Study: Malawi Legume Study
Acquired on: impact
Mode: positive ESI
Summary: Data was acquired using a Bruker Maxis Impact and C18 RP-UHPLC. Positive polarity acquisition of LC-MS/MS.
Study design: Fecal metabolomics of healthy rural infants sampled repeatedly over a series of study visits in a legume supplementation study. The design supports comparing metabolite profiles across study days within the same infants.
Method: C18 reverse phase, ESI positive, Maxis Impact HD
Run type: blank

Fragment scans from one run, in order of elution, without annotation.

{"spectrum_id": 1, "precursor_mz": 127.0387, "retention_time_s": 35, "mzs": [84.9586,99.0383,102.9472,102.9672,108.0440,110.0116,117.9808,127.0388], "intensities": [272,27,29,22,63,44,41,1000]}

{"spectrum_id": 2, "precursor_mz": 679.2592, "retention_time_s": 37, "mzs": [246.8853,251.9258,337.1048,338.1048,365.1377,366.1370,374.8704,485.5567,575.5284,644.8168], "intensities": [105,99,885,194,1000,631,102,89,92,115]}

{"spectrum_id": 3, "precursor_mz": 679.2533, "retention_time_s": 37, "mzs": [192.0907,337.0630,337.1084,363.2565,365.1331,366.0844,366.1466,366.2264,456.9106,520.5624], "intensities": [67,72,348,56,1000,52,189,56,79,54]}

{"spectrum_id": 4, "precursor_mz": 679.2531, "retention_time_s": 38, "mzs": [219.9426,337.1071,338.1076,365.1332,366.0922,366.1440,367.1424,459.8894,598.8807,600.8824], "intensities": [85,365,256,1000,65,254,85,77,63,63]}

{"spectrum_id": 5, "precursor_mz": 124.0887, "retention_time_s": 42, "mzs": [83.0476,84.0449,112.0387,124.0866], "intensities": [172,52,63,1000]}

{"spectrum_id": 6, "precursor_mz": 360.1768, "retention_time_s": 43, "mzs": [88.0732,97.1004,105.0325,163.0750,164.0781,223.0059,240.0868,281.8972,303.0122,319.9896], "intensities": [57,59,151,1000,221,57,84,78,86,62]}

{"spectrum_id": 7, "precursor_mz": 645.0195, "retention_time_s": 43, "mzs": [80.9485,149.0607,315.1341,337.1092,382.9482,485.9341,567.0936,574.6798,612.7766,645.0156], "intensities": [305,1000,267,505,305,248,286,295,295,628]}

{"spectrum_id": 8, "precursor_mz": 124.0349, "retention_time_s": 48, "mzs": [79.0532,109.0254,119.0197], "intensities": [1000,686,686]}

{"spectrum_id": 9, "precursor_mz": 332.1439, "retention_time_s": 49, "mzs": [105.0321,149.0590,150.0620,165.0553,297.0057,315.1255], "intensities": [103,1000,155,26,27,26]}

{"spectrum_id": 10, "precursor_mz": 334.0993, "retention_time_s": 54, "mzs": [105.0326,149.0592,150.0651,232.9792], "intensities": [27,1000,178,25]}

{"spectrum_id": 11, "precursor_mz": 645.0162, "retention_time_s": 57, "mzs": [149.0592,242.0771,303.9559,337.1099,456.6569,534.9361,547.8229,589.9833,624.0524,645.0104], "intensities": [936,508,397,397,587,413,397,460,524,1000]}

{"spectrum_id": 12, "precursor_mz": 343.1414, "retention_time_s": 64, "mzs": [81.0301,87.1210,105.0327,106.0355,116.0053,163.0752,164.0770,261.0263,264.9716,309.1910], "intensities": [64,71,239,82,69,1000,195,75,102,60]}

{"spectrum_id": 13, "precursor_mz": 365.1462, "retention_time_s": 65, "mzs": [118.9219,149.0206,154.9615,171.9920,193.0413,218.9990,225.0328,235.1251,253.9556,304.9854], "intensities": [829,976,585,658,512,854,585,683,1000,658]}

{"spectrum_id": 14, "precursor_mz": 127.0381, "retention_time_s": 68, "mzs": [84.9586,100.0758,102.9457,105.0177,108.0460,120.9841,127.0391], "intensities": [474,58,41,58,47,73,1000]}

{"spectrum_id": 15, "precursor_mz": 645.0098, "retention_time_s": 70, "mzs": [149.0606,248.9451,315.1366,336.1575,337.1068,431.0122,455.1254,503.0889,596.9437,645.0142], "intensities": [1000,260,260,269,644,240,327,250,260,865]}

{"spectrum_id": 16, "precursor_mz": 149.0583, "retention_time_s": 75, "mzs": [102.9809,105.0324,106.0341,122.0171,131.9632,143.0378,149.0587], "intensities": [39,328,36,39,18,16,1000]}

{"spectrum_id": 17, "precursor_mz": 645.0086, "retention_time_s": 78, "mzs": [86.1037,224.9712,278.9030,329.1282,337.0996,485.9059,489.8578,511.2412,545.9866,554.1008], "intensities": [444,476,508,460,1000,444,444,460,492,492]}

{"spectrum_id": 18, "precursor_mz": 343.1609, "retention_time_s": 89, "mzs": [105.0295,134.0126,136.9330,143.9785,163.0744,164.0770,183.0766,205.0307,259.9812,281.9675], "intensities": [300,80,80,82,1000,124,82,99,96,85]}

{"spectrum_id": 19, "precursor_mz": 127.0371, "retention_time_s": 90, "mzs": [84.0137,84.9605,102.9723,105.0046,109.0306,110.0624,113.0162,120.9703,124.9564,127.0388], "intensities": [40,130,37,37,48,45,47,47,35,1000]}

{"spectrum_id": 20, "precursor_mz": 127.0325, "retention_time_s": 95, "mzs": [81.0689,83.0475,84.0424,84.9597,102.9735,110.0331], "intensities": [248,180,188,1000,479,171]}

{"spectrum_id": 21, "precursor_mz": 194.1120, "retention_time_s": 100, "mzs": [82.0310,108.0500,124.9913,125.0406,135.0379,139.0222,151.0927,169.9615,169.9802,170.9587], "intensities": [907,698,535,628,1000,884,698,511,675,582]}

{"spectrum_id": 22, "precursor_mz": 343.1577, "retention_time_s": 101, "mzs": [105.0311,115.9811,140.1578,163.0757,164.0768,227.0647,280.9484,295.8636,328.9753,331.2179], "intensities": [173,49,55,1000,189,67,46,42,39,42]}

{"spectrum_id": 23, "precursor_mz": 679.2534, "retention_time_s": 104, "mzs": [304.9448,337.1093,338.1013,340.8073,365.1362,366.1496,367.1489,404.8994,584.9400,622.0381], "intensities": [78,652,207,86,1000,121,93,76,101,88]}

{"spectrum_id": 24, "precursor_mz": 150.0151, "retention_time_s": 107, "mzs": [77.0396,91.0526,104.0082,105.0326,124.0302,128.0250,137.0258,140.9500,146.0284,150.0142], "intensities": [169,215,131,1000,231,215,223,231,177,477]}

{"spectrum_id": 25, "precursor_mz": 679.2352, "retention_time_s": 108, "mzs": [294.1170,337.1069,338.1100,351.3792,365.1320,366.1415,521.1866,577.9522,589.5570,638.0654], "intensities": [83,480,243,85,1000,296,72,85,69,112]}

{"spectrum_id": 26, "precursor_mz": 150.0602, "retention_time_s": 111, "mzs": [77.0220,77.0368,84.9583,87.0426,95.0429,99.0016,105.0313,127.0055,128.0206,142.0156], "intensities": [124,112,124,91,116,66,1000,178,124,95]}

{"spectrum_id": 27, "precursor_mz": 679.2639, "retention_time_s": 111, "mzs": [111.9815,267.1621,337.1040,338.1091,338.1559,365.1338,366.1456,484.3518,586.4826,621.9911], "intensities": [70,68,693,136,58,1000,84,60,64,98]}

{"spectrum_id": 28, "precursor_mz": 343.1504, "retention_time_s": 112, "mzs": [97.0633,105.0331,106.0275,163.0725,164.0786,203.0206,219.9310,268.2408,279.9239,281.0186], "intensities": [93,204,86,1000,157,105,105,83,99,83]}

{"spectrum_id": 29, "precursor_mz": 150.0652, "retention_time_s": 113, "mzs": [88.0139,95.0533,105.0024,105.0336,122.0171,126.9508,128.0177,129.0105,133.9947,150.0630], "intensities": [122,176,249,610,122,127,137,122,200,1000]}

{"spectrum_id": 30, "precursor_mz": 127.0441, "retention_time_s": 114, "mzs": [82.0656,84.9594,90.0133,99.0423,100.0753,102.9674,120.9958], "intensities": [100,1000,154,125,133,79,129]}

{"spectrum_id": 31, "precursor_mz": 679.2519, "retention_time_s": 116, "mzs": [337.1020,338.1164,365.1357,366.0944,366.1400,372.4259,410.8486,450.7263,514.0273,585.0500], "intensities": [740,156,1000,119,251,98,128,113,98,153]}

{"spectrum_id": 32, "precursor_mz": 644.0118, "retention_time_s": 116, "mzs": [271.2935,281.0739,316.9317,337.1070,361.1441,474.8618,524.4050,622.0453,640.0585,644.0139], "intensities": [88,83,101,146,86,99,86,86,109,1000]}

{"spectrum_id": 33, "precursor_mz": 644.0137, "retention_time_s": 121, "mzs": [127.0432,174.0534,242.9624,277.0684,300.9311,304.8851,321.9944,550.8932,582.8511,644.0141], "intensities": [71,71,82,64,78,64,69,133,82,1000]}

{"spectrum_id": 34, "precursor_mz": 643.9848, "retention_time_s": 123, "mzs": [276.2801,280.9015,345.8882,411.7710,463.1171,486.9669,493.5347,512.9698,540.0193,543.0319], "intensities": [944,1000,833,833,1000,778,861,833,889,805]}

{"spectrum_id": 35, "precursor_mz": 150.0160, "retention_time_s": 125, "mzs": [81.0676,105.0105,105.0330,116.9885,121.0251,132.0006,150.0146], "intensities": [150,229,1000,222,137,118,497]}

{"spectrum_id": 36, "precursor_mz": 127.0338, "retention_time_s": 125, "mzs": [81.0316,84.9582,87.0126,102.9725,108.0397,109.0286,109.1003,127.0372], "intensities": [85,545,116,72,141,107,83,1000]}

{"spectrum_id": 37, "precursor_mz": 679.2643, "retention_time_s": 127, "mzs": [243.0000,269.7328,301.9590,337.1019,365.1370,366.1439,367.1425,419.1628,554.2271,622.0217], "intensities": [122,82,91,616,1000,518,89,82,134,77]}

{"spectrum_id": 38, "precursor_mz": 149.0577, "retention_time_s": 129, "mzs": [88.9429,95.0491,104.0119,105.0094,105.0340,106.0358,122.0160,130.0840,132.0042,149.0590], "intensities": [15,16,20,18,190,33,32,18,24,1000]}

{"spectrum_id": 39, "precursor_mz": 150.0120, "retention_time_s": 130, "mzs": [95.0475,103.9874,104.9851,105.0338,147.0384,150.0087], "intensities": [203,196,245,1000,224,504]}

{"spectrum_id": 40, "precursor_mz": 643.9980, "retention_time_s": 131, "mzs": [254.0598,309.1751,337.1022,469.7076,479.2971,489.8020,575.5194,623.0366,640.9965,644.0060], "intensities": [91,76,139,85,76,79,186,88,79,1000]}

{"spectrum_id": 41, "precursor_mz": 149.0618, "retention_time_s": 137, "mzs": [77.0376,105.0319,106.0422,122.0238,126.0205,130.0818,131.9884,138.0036,146.0294,149.0591], "intensities": [20,227,31,28,29,44,29,19,26,1000]}

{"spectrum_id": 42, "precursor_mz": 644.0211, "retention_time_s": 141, "mzs": [149.0545,275.9280,276.9816,293.1308,334.0909,374.0844,444.2946,557.5953,589.0275,630.9861], "intensities": [872,1000,641,718,641,692,743,692,795,718]}

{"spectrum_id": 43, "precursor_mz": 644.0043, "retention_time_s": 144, "mzs": [149.0600,231.8801,272.8357,313.1939,315.1237,339.8740,344.8863,403.9387,551.2882,610.2806], "intensities": [625,900,700,625,850,650,925,800,1000,625]}

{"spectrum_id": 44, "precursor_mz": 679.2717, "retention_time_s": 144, "mzs": [124.9944,179.1111,246.0307,297.0375,337.1061,338.0921,365.1358,366.1406,403.2767,641.9926], "intensities": [60,77,84,73,343,118,1000,266,71,77]}

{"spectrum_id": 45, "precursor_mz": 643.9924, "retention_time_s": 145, "mzs": [197.9270,247.0834,285.0593,322.8775,337.9448,389.2292,447.3363,462.1368,583.0020,622.0145], "intensities": [814,652,698,652,652,837,1000,744,884,1000]}

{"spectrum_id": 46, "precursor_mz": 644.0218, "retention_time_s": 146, "mzs": [149.0556,232.0718,285.0539,286.0440,295.0590,472.0452,517.0256,517.7344,572.4478,581.2720], "intensities": [543,630,522,587,1000,630,674,630,652,870]}

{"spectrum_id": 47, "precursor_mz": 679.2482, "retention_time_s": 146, "mzs": [215.0215,337.0605,337.1089,338.1087,365.1359,366.1431,446.9524,575.2072,590.8373,606.9553], "intensities": [111,60,319,113,1000,268,73,67,89,64]}

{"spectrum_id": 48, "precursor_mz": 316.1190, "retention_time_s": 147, "mzs": [105.0322,149.0592,150.0619], "intensities": [100,1000,109]}

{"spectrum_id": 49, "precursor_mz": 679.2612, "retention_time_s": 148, "mzs": [323.0996,337.1049,337.1618,338.1067,365.1364,365.2303,366.1385,496.9472,572.8548,653.2535], "intensities": [51,365,62,200,1000,52,188,64,61,52]}

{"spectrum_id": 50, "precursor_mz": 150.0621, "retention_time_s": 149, "mzs": [80.9781,105.0345,122.0116,128.0142,132.0011,144.9798,146.0307,150.0645], "intensities": [85,478,77,109,77,162,105,1000]}

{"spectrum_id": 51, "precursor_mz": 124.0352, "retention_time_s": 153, "mzs": [111.0422,124.0383], "intensities": [757,1000]}

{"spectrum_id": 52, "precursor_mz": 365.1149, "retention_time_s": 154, "mzs": [133.0399,149.0266,158.0585,210.9565,243.1098,263.0344,311.2343,313.0040,321.1069,354.0727], "intensities": [1000,546,523,637,841,773,591,546,546,546]}

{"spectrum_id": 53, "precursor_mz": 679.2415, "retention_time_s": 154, "mzs": [159.0034,177.0988,224.8260,296.9806,337.1034,337.2240,338.1068,365.1361,366.1425,367.1702], "intensities": [71,76,76,90,1000,83,141,929,257,69]}

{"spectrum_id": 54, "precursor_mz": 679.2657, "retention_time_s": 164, "mzs": [337.0583,337.1026,338.1046,365.1368,366.1427,367.1470,511.8901,519.1487,519.8903,579.9369], "intensities": [104,681,314,1000,370,112,109,93,112,104]}

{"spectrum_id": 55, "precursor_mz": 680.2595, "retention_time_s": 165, "mzs": [185.0435,242.0039,337.1045,338.1113,358.9862,365.1371,366.1394,430.4724,506.5552,622.0174], "intensities": [56,56,738,81,62,1000,236,62,64,62]}

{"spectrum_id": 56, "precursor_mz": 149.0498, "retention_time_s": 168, "mzs": [77.0374,80.9937,95.0492,99.0029,105.0325,114.9685,122.0212,131.9923,133.1019], "intensities": [132,132,108,146,1000,151,104,132,108]}

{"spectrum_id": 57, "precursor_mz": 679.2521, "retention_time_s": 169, "mzs": [173.0343,274.9729,337.1036,338.0992,365.0868,365.1336,366.1466,507.5468,558.8979,566.0031], "intensities": [115,106,911,175,109,1000,206,103,146,140]}

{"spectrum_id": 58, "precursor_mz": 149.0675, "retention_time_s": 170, "mzs": [77.0359,99.0121,105.0327,125.0600,143.0050,145.9874,147.0665], "intensities": [60,86,1000,116,48,95,125]}

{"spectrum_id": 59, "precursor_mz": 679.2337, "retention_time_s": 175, "mzs": [207.9868,288.9709,326.0005,337.1055,338.1164,365.1366,366.1345,384.1631,487.8904,590.8231], "intensities": [62,65,65,637,183,1000,204,62,80,65]}

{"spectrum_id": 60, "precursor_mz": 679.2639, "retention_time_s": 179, "mzs": [219.9562,263.0557,337.1042,363.1035,365.1338,366.1432,367.1517,374.8575,407.0488,566.1056], "intensities": [65,56,485,74,1000,385,67,67,54,54]}

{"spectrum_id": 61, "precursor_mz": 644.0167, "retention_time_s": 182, "mzs": [252.0261,254.0029,270.1658,302.1304,405.7301,443.2469,515.9594,543.5779,552.9775,624.0797], "intensities": [882,735,882,941,912,912,971,794,1000,882]}

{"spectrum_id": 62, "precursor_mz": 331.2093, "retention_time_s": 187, "mzs": [89.0573,105.0345,149.0273,149.0591,150.0637,156.0890,315.1431,329.1607,329.1907,331.2085], "intensities": [24,33,27,1000,100,24,25,27,83,832]}

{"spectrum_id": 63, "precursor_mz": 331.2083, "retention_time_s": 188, "mzs": [105.0327,149.0342,149.0595,150.0644,252.2659,292.9254,301.1363,315.1165,329.1973,331.2098], "intensities": [72,39,1000,47,26,20,24,22,89,906]}

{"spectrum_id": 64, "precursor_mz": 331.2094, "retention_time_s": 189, "mzs": [149.0596,150.0611,150.0733,252.0236,290.2257,310.0266,315.1225,329.1905,331.2104], "intensities": [1000,36,31,25,24,21,44,112,968]}

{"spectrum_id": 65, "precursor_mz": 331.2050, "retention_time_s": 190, "mzs": [105.0356,122.0260,149.0333,149.0594,150.0663,292.0779,297.1712,315.1019,329.1968,331.2096], "intensities": [25,26,54,1000,117,24,26,25,66,716]}

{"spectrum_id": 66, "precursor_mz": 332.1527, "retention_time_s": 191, "mzs": [105.0323,139.1532,149.0595,150.0628,157.0202,185.0057,191.0959,233.0347,265.0111,268.9464], "intensities": [86,38,1000,217,28,40,30,35,34,43]}

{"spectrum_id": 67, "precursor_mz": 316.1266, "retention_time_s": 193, "mzs": [105.0329,149.0246,149.0591,150.0632,151.0677,251.0446,256.0497], "intensities": [216,21,1000,135,39,33,25]}

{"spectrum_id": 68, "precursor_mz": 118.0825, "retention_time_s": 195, "mzs": [108.9640,118.0859], "intensities": [37,1000]}

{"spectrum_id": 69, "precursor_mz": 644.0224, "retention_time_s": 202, "mzs": [86.0934,202.0126,313.1196,337.0901,338.1186,414.1673,466.9078,495.4803,550.8737,602.0103], "intensities": [756,1000,783,1000,810,865,783,919,892,865]}

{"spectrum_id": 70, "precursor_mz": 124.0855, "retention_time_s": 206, "mzs": [83.0476,84.0449,124.0845], "intensities": [60,54,1000]}

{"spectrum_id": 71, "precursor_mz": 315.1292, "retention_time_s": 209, "mzs": [105.0329,149.0598,150.0636,229.0829], "intensities": [122,1000,111,23]}

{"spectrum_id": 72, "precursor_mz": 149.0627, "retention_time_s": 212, "mzs": [102.0810,105.0328,106.9115,107.0335,116.0055,122.0182,130.0858,137.0181,138.0265,149.0598], "intensities": [34,333,33,32,39,25,25,28,33,1000]}

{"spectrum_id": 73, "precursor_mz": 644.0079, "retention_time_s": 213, "mzs": [140.0782,227.0043,387.0337,439.2352,481.1543,641.0377,641.3485,641.5339,642.3454,644.0140], "intensities": [119,89,92,89,86,135,125,89,135,1000]}

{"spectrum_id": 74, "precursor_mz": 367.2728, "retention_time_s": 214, "mzs": [99.1088,99.9160,110.0222,117.0893,175.1339,188.9263,233.1726,307.1364,310.1705,365.1355], "intensities": [52,51,52,204,72,55,71,54,46,1000]}

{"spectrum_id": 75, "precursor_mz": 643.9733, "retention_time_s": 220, "mzs": [108.0918,137.0957,252.9692,296.9432,337.1055,443.4195,479.1216,546.8566,593.5856,608.9937], "intensities": [544,653,609,783,1000,609,957,609,674,653]}

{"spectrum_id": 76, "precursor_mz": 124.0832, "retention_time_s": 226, "mzs": [93.0274,107.0582,111.0124,124.0856], "intensities": [39,58,67,1000]}

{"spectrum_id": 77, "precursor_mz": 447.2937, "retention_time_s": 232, "mzs": [158.9268,165.0253,179.0098,289.9695,336.0584,344.9511,373.0702,385.0433,445.2329,447.2919], "intensities": [62,66,66,62,68,104,91,66,110,1000]}

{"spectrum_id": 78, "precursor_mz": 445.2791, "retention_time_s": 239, "mzs": [86.0866,138.0611,154.0372,204.9073,235.0844,350.9900,357.0226,421.4999,443.3282,445.2766], "intensities": [78,69,90,81,72,75,102,105,163,1000]}

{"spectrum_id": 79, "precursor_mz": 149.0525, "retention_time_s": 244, "mzs": [95.0481,105.0324,106.0329,124.9722,127.0162,130.0889,140.9492,143.0011,144.0307], "intensities": [198,1000,406,153,324,144,397,288,180]}

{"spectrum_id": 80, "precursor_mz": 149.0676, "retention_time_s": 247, "mzs": [105.0335,106.0327,122.0046,137.0925], "intensities": [1000,98,111,92]}

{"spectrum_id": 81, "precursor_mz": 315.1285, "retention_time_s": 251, "mzs": [105.0342,149.0594,150.0641], "intensities": [106,1000,109]}

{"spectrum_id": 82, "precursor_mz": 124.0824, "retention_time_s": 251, "mzs": [80.0069,83.0601,99.9465,102.0218,114.9537], "intensities": [1000,512,829,707,414]}

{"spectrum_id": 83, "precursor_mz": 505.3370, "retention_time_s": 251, "mzs": [250.0735,261.1601,275.1485,331.2078,337.1158,362.8979,403.0323,501.5654,503.3182,505.3351], "intensities": [75,63,70,70,101,70,89,65,147,1000]}

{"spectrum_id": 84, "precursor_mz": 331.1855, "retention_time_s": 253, "mzs": [105.0328,116.0052,149.0262,149.0583,227.1490,232.9380,269.1489,270.0770,313.2020,331.1895], "intensities": [116,51,61,1000,61,52,55,61,48,150]}

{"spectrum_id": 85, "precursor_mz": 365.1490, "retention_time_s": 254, "mzs": [87.0385,91.0550,129.0741,197.0683,205.9967,209.0322,229.1326,247.0797,271.0347,321.1220], "intensities": [650,750,1000,775,900,725,800,700,750,675]}

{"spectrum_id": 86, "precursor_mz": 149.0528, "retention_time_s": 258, "mzs": [95.0554,105.0314,122.0124,131.0481,132.0062,134.0083,147.0012], "intensities": [169,1000,209,89,253,107,147]}

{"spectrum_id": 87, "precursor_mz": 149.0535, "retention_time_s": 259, "mzs": [86.0559,105.0327,106.0369], "intensities": [262,1000,178]}

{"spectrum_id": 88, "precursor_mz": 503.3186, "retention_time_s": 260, "mzs": [116.0059,175.1289,179.0119,187.0548,286.1082,432.9512,445.2637,465.0179,483.3575,503.3188], "intensities": [102,106,74,68,88,74,70,70,83,1000]}

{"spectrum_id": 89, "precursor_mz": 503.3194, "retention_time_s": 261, "mzs": [201.9540,337.1070,383.1866,399.0709,401.1276,422.9072,441.9967,472.1533,500.9968,503.3160], "intensities": [63,67,104,79,79,65,70,65,70,1000]}

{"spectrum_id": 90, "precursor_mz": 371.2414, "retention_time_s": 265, "mzs": [133.0658,215.0211,218.0417,234.9202,247.9303,255.9142,295.9885,313.2040,362.1982,371.2416], "intensities": [73,82,82,87,79,76,79,79,82,1000]}

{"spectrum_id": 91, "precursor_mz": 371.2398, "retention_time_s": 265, "mzs": [161.0156,181.9625,188.0441,264.8930,274.0390,278.2023,289.9445,364.1376,369.3061,371.2385], "intensities": [76,83,74,74,81,81,83,76,105,1000]}

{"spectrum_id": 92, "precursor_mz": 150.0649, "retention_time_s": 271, "mzs": [82.0166,97.9896,105.0324,106.0350,109.0741,122.0247,131.9775,146.0296,150.0662], "intensities": [217,167,1000,159,174,297,203,210,971]}

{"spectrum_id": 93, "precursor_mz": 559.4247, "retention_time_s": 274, "mzs": [117.0909,118.0942,175.1328,233.1734,291.2160,308.1833,319.0667,427.1848,437.1897,541.3972], "intensities": [1000,219,329,293,250,201,195,274,207,384]}

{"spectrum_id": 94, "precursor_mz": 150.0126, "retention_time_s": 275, "mzs": [88.0138,91.0544,105.0337,106.0338,150.0161], "intensities": [180,172,1000,262,713]}

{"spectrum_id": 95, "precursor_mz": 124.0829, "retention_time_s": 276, "mzs": [82.0269,83.0598,99.9506,102.9685,106.0033,115.9434,124.0860], "intensities": [46,46,61,71,48,56,1000]}

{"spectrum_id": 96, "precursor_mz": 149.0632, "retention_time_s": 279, "mzs": [105.0318,106.0355,118.0774,140.0574], "intensities": [1000,138,194,184]}

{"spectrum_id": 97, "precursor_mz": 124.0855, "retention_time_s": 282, "mzs": [84.9566,105.9803,124.0865], "intensities": [62,20,1000]}

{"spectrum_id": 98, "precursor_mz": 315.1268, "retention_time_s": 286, "mzs": [105.0341,149.0598,150.0632], "intensities": [106,1000,123]}

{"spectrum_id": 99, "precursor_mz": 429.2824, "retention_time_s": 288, "mzs": [220.0902,234.9283,274.8441,325.9873,341.2426,387.2431,389.0928,396.9787,407.0613,429.2868], "intensities": [65,92,69,88,67,79,76,76,109,1000]}

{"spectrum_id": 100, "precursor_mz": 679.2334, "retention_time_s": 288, "mzs": [155.1170,222.9424,251.2541,337.0991,338.1054,365.1361,366.1411,510.8928,576.8594,636.0935], "intensities": [76,71,71,568,149,1000,87,99,83,76]}

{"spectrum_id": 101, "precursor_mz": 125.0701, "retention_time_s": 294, "mzs": [84.0531,84.9601,97.9908,102.9693,107.0588,120.9833], "intensities": [166,1000,178,478,115,306]}

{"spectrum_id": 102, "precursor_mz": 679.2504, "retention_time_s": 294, "mzs": [212.8997,288.8646,292.1254,337.1054,348.8545,365.1390,366.1346,383.0133,507.8900,543.0259], "intensities": [62,60,70,311,58,1000,254,58,58,74]}

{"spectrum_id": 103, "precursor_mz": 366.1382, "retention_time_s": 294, "mzs": [191.0145,191.1069,209.1217,233.2228,251.0394,280.0402,303.0733,313.9694,353.0448,364.0683], "intensities": [611,778,639,611,695,611,667,806,778,1000]}

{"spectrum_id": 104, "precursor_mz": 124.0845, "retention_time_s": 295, "mzs": [83.0624,84.9643,102.9469,124.0863], "intensities": [41,40,29,1000]}

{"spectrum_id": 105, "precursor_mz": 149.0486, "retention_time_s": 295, "mzs": [105.0341,130.0883,138.0391], "intensities": [1000,152,186]}

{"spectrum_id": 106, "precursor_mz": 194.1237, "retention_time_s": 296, "mzs": [135.0431,138.0974,169.9785], "intensities": [1000,304,255]}

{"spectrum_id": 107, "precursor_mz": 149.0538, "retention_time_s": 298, "mzs": [105.0314,105.9690,109.0585,132.0039], "intensities": [1000,126,117,215]}

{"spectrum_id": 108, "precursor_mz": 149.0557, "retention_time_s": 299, "mzs": [99.0466,105.0327,149.0585], "intensities": [35,239,1000]}

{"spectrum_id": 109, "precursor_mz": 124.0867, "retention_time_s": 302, "mzs": [123.0540,123.0811,123.9648,124.0264,124.0874], "intensities": [57,130,23,30,1000]}

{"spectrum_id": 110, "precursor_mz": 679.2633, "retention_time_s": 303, "mzs": [337.1088,338.1085,365.1351,366.1433,452.9441,476.2017,538.5189,592.8114,603.7448,650.9685], "intensities": [351,99,1000,137,97,85,72,83,74,76]}

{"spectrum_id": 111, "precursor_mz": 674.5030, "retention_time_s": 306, "mzs": [117.0901,238.9640,336.1401,337.1021,365.1312,399.0674,512.1271,541.6898,629.2949,674.5117], "intensities": [345,245,230,468,792,223,230,230,259,1000]}

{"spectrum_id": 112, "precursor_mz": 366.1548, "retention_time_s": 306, "mzs": [83.0836,116.0258,127.1472,252.2189,262.1473,275.0395,303.1406,311.1867,327.0620,335.2260], "intensities": [969,813,843,875,750,875,1000,781,1000,750]}

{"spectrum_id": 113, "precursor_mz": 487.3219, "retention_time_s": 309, "mzs": [80.9462,95.0852,166.0650,168.0394,173.0394,215.0317,279.0916,299.2607,396.1845,487.3236], "intensities": [67,70,91,78,70,72,67,107,94,1000]}

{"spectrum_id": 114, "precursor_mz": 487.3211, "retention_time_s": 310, "mzs": [91.0340,143.0973,169.0864,243.0372,307.2620,320.1207,334.1014,442.0328,445.2415,461.1895], "intensities": [628,721,651,745,1000,837,675,745,861,861]}

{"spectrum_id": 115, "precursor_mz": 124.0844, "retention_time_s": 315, "mzs": [78.9975,83.0484,84.0653,84.9568,105.0334,117.9563,124.0863], "intensities": [25,26,28,23,20,27,1000]}

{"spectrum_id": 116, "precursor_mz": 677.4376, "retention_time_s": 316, "mzs": [267.0536,316.9635,337.1010,365.1346,366.1432,367.1476,421.2748,538.5261,675.0031,675.5441], "intensities": [105,121,406,1000,179,99,144,147,99,102]}

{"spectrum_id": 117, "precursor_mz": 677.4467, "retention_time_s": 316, "mzs": [337.1049,338.1055,365.1346,366.1396,366.1628,538.4761,595.4543,616.8683,623.0263,677.4483], "intensities": [721,161,1000,259,174,69,95,72,87,957]}

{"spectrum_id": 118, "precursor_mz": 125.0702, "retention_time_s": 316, "mzs": [80.0497,84.9587,92.9485,108.0432,123.0957,125.0723], "intensities": [102,350,96,96,102,1000]}
